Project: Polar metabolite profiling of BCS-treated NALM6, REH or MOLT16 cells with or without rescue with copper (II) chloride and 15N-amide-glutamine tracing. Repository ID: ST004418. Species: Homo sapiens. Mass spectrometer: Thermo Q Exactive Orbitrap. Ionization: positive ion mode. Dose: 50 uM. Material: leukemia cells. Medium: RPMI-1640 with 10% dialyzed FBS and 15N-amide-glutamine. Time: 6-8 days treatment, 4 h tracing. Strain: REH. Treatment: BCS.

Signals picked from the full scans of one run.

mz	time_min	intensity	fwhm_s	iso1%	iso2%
751.539	1.70	9.8e5	25	-	-
902.572	1.70	9.1e5	15	47	-
840.567	1.70	8.2e5	16	46	-
778.568	1.70	7.3e5	26	58	-
776.550	1.70	7.3e5	23	54	-
814.558	1.70	7.0e5	13	51	-
762.524	1.70	5.8e5	15	44	-
680.475	1.70	4.6e5	15	-	-
880.584	1.70	4.5e5	16	62	-
674.282	1.70	4.2e5	13	-	-
663.453	1.70	3.9e5	21	-	-
876.555	1.70	3.1e5	15	57	70
87.510	1.70	3.0e5	6	-	-
702.537	1.70	2.5e5	22	-	-
577.517	1.70	2.4e5	13	-	-
662.570	1.70	2.4e5	20	-	-
918.369	1.70	2.4e5	12	-	-
805.553	1.70	2.1e5	22	-	-
625.516	1.70	2.1e5	15	57	-
89.841	1.70	1.5e5	15	-	-
100.510	1.70	1.3e5	9	-	-
830.567	1.72	9.7e5	22	-	-
796.579	1.72	9.2e5	23	53	-
820.618	1.72	9.1e5	22	59	-
856.578	1.72	8.6e5	18	57	-
124.083	1.72	6.1e5	9	-	-
740.520	1.72	5.8e5	25	53	-
767.535	1.72	5.8e5	16	-	-
774.536	1.72	5.3e5	23	59	-
124.051	1.72	5.1e5	21	-	-
90.066	1.72	4.5e5	19	-	-
864.641	1.72	4.3e5	22	-	-
822.597	1.72	4.0e5	16	-	-
855.566	1.72	3.6e5	16	-	-
84.284	1.72	3.4e5	9	-	-
664.459	1.72	2.9e5	26	-	-
87.175	1.72	2.5e5	22	-	-
841.642	1.72	1.9e5	23	-	-
88.289	1.72	1.8e5	19	-	-
92.957	1.72	1.7e5	19	-	-
85.394	1.72	1.4e5	9	-	-
90.290	1.72	1.2e5	7	-	-
818.602	1.75	8.2e5	22	59	-
700.568	1.75	7.4e5	16	-	-
822.633	1.75	6.9e5	23	-	-
731.539	1.75	6.2e5	20	-	-
773.619	1.75	5.6e5	20	-	-
798.594	1.75	5.2e5	18	55	-
89.842	1.75	4.4e5	20	-	-
780.584	1.75	4.2e5	26	57	-
882.596	1.75	4.1e5	16	57	-
742.535	1.75	3.2e5	32	-	-
884.611	1.75	3.0e5	18	56	-
760.507	1.75	2.8e5	18	-	-
676.298	1.75	2.7e5	9	-	-
87.398	1.75	2.5e5	25	-	-
654.330	1.75	2.4e5	13	-	-
716.519	1.75	2.4e5	28	-	-
802.624	1.75	2.2e5	20	-	-
87.623	1.75	1.9e5	29	-	-
688.582	1.75	1.9e5	7	-	-
706.569	1.75	1.8e5	22	-	-
83.067	1.75	1.6e5	16	-	-
89.618	1.75	1.3e5	7	-	-
754.531	1.77	4.7e5	23	53	-
90.178	1.77	2.2e5	20	-	-
85.398	1.77	1.9e5	20	-	-
369.350	1.77	1.7e5	32	-	-
84.396	1.77	1.6e5	16	-	-
636.494	1.77	1.5e5	19	-	-
888.641	1.77	1.4e5	13	-	-
721.590	1.80	8.3e5	25	30	-
720.550	1.80	7.8e5	23	-	-
860.609	1.80	7.4e5	22	80	-
102.066	1.80	6.7e5	9	-	-
854.563	1.80	6.7e5	19	-	-
84.620	1.80	6.5e5	23	-	-
800.611	1.80	6.4e5	26	51	-
831.570	1.80	5.6e5	18	-	-
116.082	1.80	4.5e5	13	-	-
840.638	1.80	4.1e5	25	-	-
87.511	1.80	3.8e5	19	-	-
754.565	1.80	3.3e5	28	50	-
257.185	1.80	3.1e5	22	-	-
145.097	1.80	3.0e5	13	-	-
146.093	1.80	2.9e5	22	-	-
824.612	1.80	2.6e5	25	70	-
100.051	1.80	2.5e5	15	-	-
886.625	1.80	2.4e5	12	-	-
764.516	1.80	2.3e5	19	-	-
89.954	1.80	2.2e5	16	-	-
312.325	1.80	2.1e5	19	-	-
84.619	1.80	2.0e5	23	-	-
174.088	1.80	1.9e5	16	-	-
742.571	1.80	1.9e5	12	-	-
692.518	1.80	1.9e5	15	-	-
81.506	1.80	1.8e5	23	-	-
842.580	1.80	1.7e5	18	-	-
78.503	1.80	1.5e5	16	-	-
81.730	1.80	1.3e5	7	-	-
